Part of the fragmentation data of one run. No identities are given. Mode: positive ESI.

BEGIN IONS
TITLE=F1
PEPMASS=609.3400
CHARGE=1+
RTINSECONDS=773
609.3398 999
303.3353 140
473.2151 39
229.8787 32
224.8120 32
282.9766 32
303.1970 31
190.7785 31
593.6870 30
545.1251 29
70.9071 25
END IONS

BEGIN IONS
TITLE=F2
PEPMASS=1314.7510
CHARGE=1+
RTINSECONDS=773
226.9515 999
430.9136 357
158.9641 307
362.9261 287
90.9771 192
498.9009 121
566.8887 81
294.9385 57
634.8741 26
702.8618 21
159.9983 19
303.3355 17
1089.2545 15
878.5582 13
1222.3013 13
107.1477 12
143.0657 12
298.9707 12
621.1544 11
676.9808 11
257.2955 10
531.2465 10
END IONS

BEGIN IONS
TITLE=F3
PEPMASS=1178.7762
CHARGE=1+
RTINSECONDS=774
226.9515 999
158.9642 325
430.9137 276
362.9262 262
90.9771 251
498.9009 67
294.9392 45
566.8875 25
430.8801 15
159.9982 15
223.7753 10
634.8779 10
END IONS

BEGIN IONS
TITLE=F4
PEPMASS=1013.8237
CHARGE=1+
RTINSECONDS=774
226.9514 999
265.9622 858
129.9877 593
90.9771 471
158.9638 425
401.9375 266
220.7652 261
362.9262 220
197.9748 135
159.9981 92
836.7587 71
294.9383 71
126.9755 67
430.9128 64
333.9498 64
469.9250 64
74.0642 64
304.1459 61
588.7257 60
562.3486 59
108.8695 58
884.7197 58
END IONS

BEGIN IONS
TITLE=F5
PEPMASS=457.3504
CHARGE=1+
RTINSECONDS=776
457.3497 999
220.0858 165
184.8892 87
184.9804 77
303.3262 59
74.0970 52
252.9670 51
303.8179 45
299.0378 43
423.4167 41
199.8419 39
271.9067 36
END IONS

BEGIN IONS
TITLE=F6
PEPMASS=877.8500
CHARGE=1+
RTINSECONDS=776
226.9515 999
265.9622 999
129.9876 747
90.9771 683
158.9641 582
197.9751 215
401.9372 201
724.4885 163
303.3347 157
362.9258 115
333.9502 84
303.3172 81
74.0971 79
452.2900 73
762.0629 70
573.1853 67
730.9271 66
617.6870 65
169.9995 58
187.9743 56
136.9169 56
END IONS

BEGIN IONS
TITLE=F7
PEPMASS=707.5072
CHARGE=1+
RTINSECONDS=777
74.0970 999
303.3247 115
554.4630 42
481.3757 40
90.9771 40
57.0705 39
608.4565 38
154.8884 36
52.9832 34
56.0150 34
340.8766 33
117.8717 32
295.0999 31
229.0596 30
406.4603 30
57.9613 26
END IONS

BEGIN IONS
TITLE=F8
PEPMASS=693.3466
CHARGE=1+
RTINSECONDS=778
693.3444 999
573.3967 218
675.4072 161
461.2875 92
479.2968 69
303.3270 52
77.0372 37
90.9771 35
501.3181 34
226.9509 33
216.9229 26
158.9642 25
159.9981 22
581.3818 22
443.2762 19
142.9383 19
657.3970 18
80.9483 17
77.0399 16
77.0453 15
483.3100 15
239.0859 14
END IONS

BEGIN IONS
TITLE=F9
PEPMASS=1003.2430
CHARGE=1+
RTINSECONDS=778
1003.2444 999
226.9516 156
303.3371 132
158.9642 94
90.9770 83
303.3158 75
747.6354 47
748.6729 44
81.8682 40
90.0077 38
114.1142 35
END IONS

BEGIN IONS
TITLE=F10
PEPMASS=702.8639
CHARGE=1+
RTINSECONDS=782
226.9515 999
90.9771 707
158.9641 617
362.9262 45
294.9391 25
303.3240 14
END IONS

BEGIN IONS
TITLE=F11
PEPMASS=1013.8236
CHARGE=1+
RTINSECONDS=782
226.9515 999
265.9623 871
129.9877 538
158.9642 460
217.7698 433
90.9770 387
197.9751 232
362.9254 207
401.9374 181
303.3290 127
469.9239 115
430.9124 93
89.9028 70
949.2133 70
294.9384 69
900.3635 68
231.0822 65
276.2159 65
254.7578 60
75.0232 60
113.0154 59
132.1060 55
END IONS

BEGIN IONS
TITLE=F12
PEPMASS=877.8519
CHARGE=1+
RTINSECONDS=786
265.9622 999
226.9516 906
129.9877 663
90.9771 551
158.9641 442
219.0315 240
197.9749 207
401.9380 182
362.9270 107
303.3339 69
430.9108 66
596.8301 60
74.0969 57
566.6819 54
384.4449 52
597.3131 52
269.1837 50
115.1551 49
297.7369 46
196.1894 46
219.0219 45
END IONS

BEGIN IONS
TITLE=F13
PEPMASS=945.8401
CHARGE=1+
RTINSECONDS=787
226.9515 999
265.9623 954
129.9877 637
158.9642 629
90.9771 551
401.9370 239
197.9753 195
362.9268 142
469.9233 119
294.9384 82
497.5471 72
436.0030 66
255.8163 65
623.9551 64
123.1330 62
96.9605 61
375.8259 61
605.3942 60
587.2087 59
235.9454 59
627.2637 58
618.7049 58
END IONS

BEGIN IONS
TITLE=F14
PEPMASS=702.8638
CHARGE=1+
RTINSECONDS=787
226.9515 999
90.9771 650
158.9641 568
362.9261 52
294.9392 23
END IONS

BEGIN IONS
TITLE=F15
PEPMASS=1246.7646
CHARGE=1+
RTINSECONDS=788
226.9515 999
430.9138 344
158.9641 328
362.9263 306
90.9771 204
498.9019 95
294.9391 65
566.8893 62
217.1603 59
303.3203 17
634.8754 14
217.1476 13
227.7849 12
303.3362 10
END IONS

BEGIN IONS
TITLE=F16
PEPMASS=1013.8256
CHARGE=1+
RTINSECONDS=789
226.9516 999
265.9622 820
129.9878 579
158.9644 496
90.9771 495
401.9373 242
362.9262 231
303.3288 231
197.9753 117
430.9140 85
469.9261 84
956.3375 79
397.3615 75
215.8285 68
111.0373 64
114.0917 63
179.7969 61
341.7819 60
END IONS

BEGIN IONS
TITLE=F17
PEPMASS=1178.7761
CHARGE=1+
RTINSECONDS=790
226.9515 999
158.9642 341
430.9137 301
362.9262 296
90.9771 227
294.9390 64
498.9003 61
216.8473 46
216.8607 28
566.8889 24
303.3224 19
362.9001 11
END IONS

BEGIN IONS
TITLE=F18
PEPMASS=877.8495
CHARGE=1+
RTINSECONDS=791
226.9515 999
265.9626 993
129.9877 786
158.9641 538
90.9772 512
220.1876 201
197.9753 178
362.9259 156
401.9371 90
303.3236 76
159.9987 75
604.2646 71
428.1655 63
294.9392 62
282.8770 60
289.1466 59
109.0435 57
557.0950 55
100.8666 53
237.1696 53
138.0951 50
END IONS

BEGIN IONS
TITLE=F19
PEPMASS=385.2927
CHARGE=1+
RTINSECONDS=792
385.2921 999
64.9780 67
74.0970 55
224.2791 45
78.9623 38
139.8555 36
72.9936 33
END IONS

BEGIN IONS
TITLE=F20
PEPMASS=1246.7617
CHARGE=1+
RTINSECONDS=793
226.9514 999
158.9641 363
430.9138 353
362.9261 317
90.9771 218
467.2048 126
498.8999 103
216.8685 85
294.9390 62
216.8816 50
566.8891 49
303.3299 46
634.8751 32
159.9980 23
355.0798 16
1177.9243 15
541.1559 14
468.2123 14
515.1888 13
89.9945 11
97.1259 11
END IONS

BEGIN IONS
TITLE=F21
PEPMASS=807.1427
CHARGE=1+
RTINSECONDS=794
467.2050 999
355.0798 198
198.9648 169
311.0901 111
242.9545 80
62.9825 23
303.3299 19
224.9443 11
END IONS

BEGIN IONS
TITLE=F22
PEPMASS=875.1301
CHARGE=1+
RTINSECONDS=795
467.2049 999
355.0798 173
198.9648 130
311.0896 104
242.9549 71
62.9823 17
303.3193 15
END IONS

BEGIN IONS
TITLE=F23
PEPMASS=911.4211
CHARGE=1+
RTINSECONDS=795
467.2049 999
198.9648 300
355.0797 299
311.0898 143
242.9545 132
303.3235 42
159.9981 15
467.2451 11
905.9789 11
467.2354 10
END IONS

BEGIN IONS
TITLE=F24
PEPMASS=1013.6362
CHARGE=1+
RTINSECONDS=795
220.9727 999
202.9621 954
445.2228 866
74.0970 709
333.0977 638
226.9515 242
265.9623 176
467.2050 146
315.0873 127
90.9771 118
129.9879 111
469.2059 109
158.9643 107
468.2073 98
159.9982 68
303.3287 62
197.9752 60
355.0794 55
401.9388 49
362.9259 43
235.1309 42
430.9124 35
END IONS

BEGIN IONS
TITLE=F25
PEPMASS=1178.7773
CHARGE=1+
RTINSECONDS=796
226.9515 999
158.9642 378
430.9140 310
362.9261 300
90.9771 255
467.2049 75
498.9013 71
303.3340 54
294.9395 46
566.8876 23
159.9982 19
303.3130 15
310.7709 11
634.8767 11
657.4709 11
355.0795 10
235.1937 10
146.8324 10
372.2985 10
END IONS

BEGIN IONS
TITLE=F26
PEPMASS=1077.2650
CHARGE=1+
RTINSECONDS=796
1077.2629 999
226.9515 420
90.9771 207
158.9641 162
303.3256 106
362.9277 82
467.2053 64
429.3181 51
430.9147 49
159.9984 43
719.9316 30
295.9734 27
566.8906 27
498.9030 24
700.7621 23
223.2493 20
655.3941 20
596.3347 18
203.2577 18
491.8293 17
81.0231 17
159.9352 16
END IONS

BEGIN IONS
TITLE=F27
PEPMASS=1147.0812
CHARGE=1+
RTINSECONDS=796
467.2049 999
603.1804 159
216.9252 139
355.0801 120
198.9645 69
311.0899 55
303.3309 51
226.9513 48
242.9542 41
507.1979 30
90.9771 24
158.9636 23
489.3945 19
159.9986 18
970.4030 17
1035.2882 17
517.4777 17
908.3664 16
579.9218 15
290.1490 15
148.9261 15
384.7259 14
END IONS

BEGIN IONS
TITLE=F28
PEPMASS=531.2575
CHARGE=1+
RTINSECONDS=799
531.2574 999
411.3080 127
142.9386 96
90.9772 56
451.3002 42
59.0276 41
158.9641 24
427.3023 17
239.0867 13
107.0081 11
226.9518 10
363.2487 10
59.0295 10
190.9703 10
195.0605 8
319.2218 8
411.2772 7
303.3223 6
59.0422 6
528.2861 6
END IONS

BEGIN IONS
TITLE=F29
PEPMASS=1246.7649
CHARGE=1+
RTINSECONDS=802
226.9516 999
430.9139 350
158.9642 318
362.9262 271
90.9771 201
498.9007 103
294.9391 52
566.8875 44
303.3338 27
430.8804 16
634.8757 15
159.9982 13
702.8605 12
END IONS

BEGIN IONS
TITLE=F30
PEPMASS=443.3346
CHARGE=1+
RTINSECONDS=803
443.3343 999
217.0497 182
303.3263 74
217.0625 49
142.9384 39
238.9512 30
380.2215 24
291.1653 22
80.0209 22
112.9388 21
222.0351 21
60.9537 19
END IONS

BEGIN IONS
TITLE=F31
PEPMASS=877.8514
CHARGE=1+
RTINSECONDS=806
226.9517 999
265.9625 954
129.9876 739
90.9772 721
158.9642 560
197.9752 279
401.9367 164
362.9269 127
333.9498 73
62.9823 66
373.7871 64
469.9275 62
708.4936 57
744.7944 56
74.0972 55
372.9753 52
61.0698 48
END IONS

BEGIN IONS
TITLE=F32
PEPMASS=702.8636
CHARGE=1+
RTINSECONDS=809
226.9515 999
90.9771 691
158.9641 605
362.9262 59
294.9386 32
END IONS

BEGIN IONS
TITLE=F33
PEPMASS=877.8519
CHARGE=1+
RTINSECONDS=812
265.9625 999
226.9516 959
129.9878 701
158.9642 570
90.9772 532
197.9752 312
303.3349 167
401.9379 139
362.9260 96
248.2711 59
661.1075 56
62.9824 55
181.8524 52
106.9998 52
286.9891 50
220.2047 49
END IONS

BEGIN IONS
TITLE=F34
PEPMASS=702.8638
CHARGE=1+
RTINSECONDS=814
226.9515 999
90.9771 700
158.9641 616
362.9264 50
294.9388 25
303.3330 16
END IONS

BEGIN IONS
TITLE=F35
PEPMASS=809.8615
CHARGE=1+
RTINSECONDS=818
265.9623 999
129.9878 873
226.9516 830
90.9771 602
158.9642 551
197.9748 235
217.7797 205
217.7663 122
62.9824 97
303.3238 87
417.2718 51
538.9923 49
200.9888 47
620.8432 47
438.3234 47
74.0970 46
307.7933 44
177.0339 42
124.1525 41
END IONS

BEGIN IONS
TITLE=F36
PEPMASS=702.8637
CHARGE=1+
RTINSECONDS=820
226.9515 999
90.9771 732
158.9641 636
362.9261 48
294.9390 26
END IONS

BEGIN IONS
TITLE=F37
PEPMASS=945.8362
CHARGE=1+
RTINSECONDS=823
226.9515 999
265.9626 910
129.9877 670
90.9771 551
158.9643 539
401.9371 158
362.9261 136
197.9751 122
333.9495 59
612.4922 58
680.0214 56
294.9382 51
907.6426 50
159.9984 42
71.0808 38
END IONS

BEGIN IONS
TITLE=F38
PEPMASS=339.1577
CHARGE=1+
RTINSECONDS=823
142.9387 999
339.1570 334
203.0654 146
220.7559 70
220.7679 64
64.9781 48
END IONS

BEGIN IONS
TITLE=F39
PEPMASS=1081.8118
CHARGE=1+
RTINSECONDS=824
226.9516 999
265.9624 780
129.9877 475
158.9644 418
90.9771 349
362.9257 309
401.9366 208
197.9748 137
430.9130 115
469.9237 115
224.2848 77
181.0917 67
522.5541 65
661.1628 64
170.9328 55
363.3480 54
167.8112 52
919.2469 51
END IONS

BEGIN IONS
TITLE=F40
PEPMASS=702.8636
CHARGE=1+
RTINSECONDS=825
226.9515 999
90.9771 678
158.9641 617
362.9262 52
294.9387 27
END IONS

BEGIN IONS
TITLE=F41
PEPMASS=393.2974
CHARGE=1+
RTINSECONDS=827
393.2975 999
220.1862 202
220.1994 107
200.9430 77
74.0971 74
64.9782 73
312.8391 67
100.1123 65
215.0218 62
76.0002 59
252.9199 58
90.9958 55
71.9944 55
118.0459 55
END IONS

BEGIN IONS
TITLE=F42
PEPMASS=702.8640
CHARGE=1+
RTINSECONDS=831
226.9515 999
90.9771 637
158.9641 560
362.9260 52
294.9389 24
303.3227 17
END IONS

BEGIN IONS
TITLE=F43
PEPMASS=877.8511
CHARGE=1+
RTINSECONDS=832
226.9516 999
265.9623 988
129.9877 670
90.9772 477
158.9641 428
303.3298 289
197.9753 190
401.9381 151
362.9273 92
393.0735 49
306.1365 49
62.9824 49
232.8056 46
669.2571 45
818.9775 44
110.0761 41
109.1129 38
100.0727 38
END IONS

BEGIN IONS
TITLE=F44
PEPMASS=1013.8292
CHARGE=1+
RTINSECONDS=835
226.9515 999
265.9626 787
129.9879 509
90.9772 457
158.9642 439
362.9256 197
197.9751 174
401.9366 149
430.9135 116
469.9225 80
159.9986 80
303.3311 72
634.1882 61
219.7620 56
281.1469 56
71.0692 51
458.3847 49
212.1006 49
90.1129 47
155.9245 47
325.7551 46
189.0856 45
END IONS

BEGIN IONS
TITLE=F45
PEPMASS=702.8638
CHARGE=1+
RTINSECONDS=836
226.9515 999
90.9771 725
158.9642 639
362.9262 55
294.9388 29
END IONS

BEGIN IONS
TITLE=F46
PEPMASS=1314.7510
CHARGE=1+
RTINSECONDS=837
226.9514 999
430.9135 466
362.9260 367
158.9641 276
90.9771 151
498.9006 126
566.8885 120
294.9389 68
634.8742 31
217.7885 31
217.8018 24
303.3270 20
362.9002 18
216.9226 16
702.8611 14
732.7405 10
END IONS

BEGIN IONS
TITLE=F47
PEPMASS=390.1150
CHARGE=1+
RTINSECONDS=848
283.0303 999
285.0462 631
301.0415 95
269.0150 70
303.3318 56
285.0086 49
96.0325 48
267.0368 47
100.8863 44
380.4153 44
120.9971 43
109.9218 43
161.8258 43
END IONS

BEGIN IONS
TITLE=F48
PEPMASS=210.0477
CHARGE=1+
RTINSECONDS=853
182.0745 999
210.0474 792
105.0338 592
141.0479 548
87.0446 407
68.9517 319
175.7963 315
123.0929 306
80.0258 295
98.9453 290
END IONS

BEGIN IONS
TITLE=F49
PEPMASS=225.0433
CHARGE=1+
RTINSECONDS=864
225.0430 999
193.1086 53
156.9749 49
209.0293 44
95.0861 41
155.9747 37
69.0705 33
211.0081 32
165.0774 30
207.0326 30
63.0323 29
81.0703 27
222.1544 24
87.0712 23
178.9574 23
71.0979 22
END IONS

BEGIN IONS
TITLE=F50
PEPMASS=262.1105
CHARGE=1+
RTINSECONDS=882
239.0950 999
91.0579 552
73.0474 431
219.1543 118
221.0844 83
161.0825 49
189.0862 40
END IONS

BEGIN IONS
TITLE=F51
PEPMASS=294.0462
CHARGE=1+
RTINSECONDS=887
269.0148 999
285.0096 389
271.0301 351
294.0453 106
224.2469 92
287.0259 76
221.1395 75
266.9992 67
179.0928 66
284.0257 60
270.8942 59
270.9943 57
152.1234 56
END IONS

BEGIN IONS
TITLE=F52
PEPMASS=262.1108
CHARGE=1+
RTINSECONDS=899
239.0949 999
91.0579 521
73.0474 479
221.0840 150
224.2777 43
247.2056 32
116.0535 30
224.2444 28
186.0028 27
164.0588 26
199.9525 26
END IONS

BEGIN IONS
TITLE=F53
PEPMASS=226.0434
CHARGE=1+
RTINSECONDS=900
226.0426 999
120.0555 60
191.2202 57
80.0612 51
61.0848 50
146.0664 48
86.0497 45
66.9287 44
END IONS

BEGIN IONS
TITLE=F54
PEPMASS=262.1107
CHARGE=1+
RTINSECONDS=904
239.0949 999
91.0579 497
73.0474 415
221.0846 106
116.0528 37
143.8712 24
82.0992 24
58.9795 23
74.8928 22
END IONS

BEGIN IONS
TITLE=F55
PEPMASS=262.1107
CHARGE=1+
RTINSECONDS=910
239.0949 999
91.0579 540
73.0474 470
221.0844 92
224.2820 41
223.0638 35
224.2712 28
179.1953 27
53.0479 25
139.8616 24
224.2392 22
END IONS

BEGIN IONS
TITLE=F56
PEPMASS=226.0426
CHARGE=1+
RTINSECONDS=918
226.0428 999
224.2442 53
56.0501 45
98.9679 44
170.1033 42
84.9509 40
END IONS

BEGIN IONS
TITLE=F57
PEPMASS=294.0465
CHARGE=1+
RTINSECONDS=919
269.0146 999
285.0094 348
271.0295 230
294.0458 149
284.0250 102
266.0152 81
224.2748 57
268.9780 50
239.0946 50
221.1394 49
205.0015 48
79.0877 47
258.0800 47
57.0247 44
END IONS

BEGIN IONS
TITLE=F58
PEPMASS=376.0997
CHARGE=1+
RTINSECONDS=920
269.0147 999
285.0096 451
271.0305 307
283.0309 117
303.3286 80
224.2406 66
239.0340 65
81.0559 55
279.9398 53
182.2049 51
356.7266 51
97.9265 50
58.9394 47
END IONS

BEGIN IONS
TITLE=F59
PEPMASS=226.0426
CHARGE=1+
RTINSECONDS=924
226.0427 999
181.9431 41
217.8936 38
END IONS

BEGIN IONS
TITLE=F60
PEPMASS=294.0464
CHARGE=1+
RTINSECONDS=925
269.0148 999
285.0099 348
271.0305 278
218.7927 208
294.0464 147
284.0254 100
268.9785 91
239.0946 74
266.9988 71
137.0821 56
221.1407 52
252.9831 51
255.2832 42
169.1755 38
END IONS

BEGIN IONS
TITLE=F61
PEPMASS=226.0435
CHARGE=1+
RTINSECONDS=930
226.0428 999
120.0555 60
224.2780 59
224.2476 56
178.2031 50
210.0104 45
162.9341 41
55.0806 40
97.9584 38
END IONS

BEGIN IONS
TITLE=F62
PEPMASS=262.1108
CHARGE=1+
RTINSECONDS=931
239.0951 999
91.0579 556
73.0474 440
219.9234 104
221.0844 87
172.9606 26
183.8576 22
75.9915 22
232.1444 22
61.0708 21
240.1006 21
END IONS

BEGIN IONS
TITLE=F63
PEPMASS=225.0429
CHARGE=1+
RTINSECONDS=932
225.0430 999
211.0088 24
209.0122 23
207.0328 20
91.0579 18
209.0294 17
93.0547 16
73.0474 16
57.0705 12
67.0548 11
109.1013 11
95.0862 10
81.0704 8
146.0748 6
END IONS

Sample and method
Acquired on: Q Exactive HF
Preparation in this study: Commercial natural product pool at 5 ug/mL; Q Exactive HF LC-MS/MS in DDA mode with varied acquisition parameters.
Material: commercial natural products pool
Dose: 5 ug/mL
Method: DDA, MS2 resolution 30K
Data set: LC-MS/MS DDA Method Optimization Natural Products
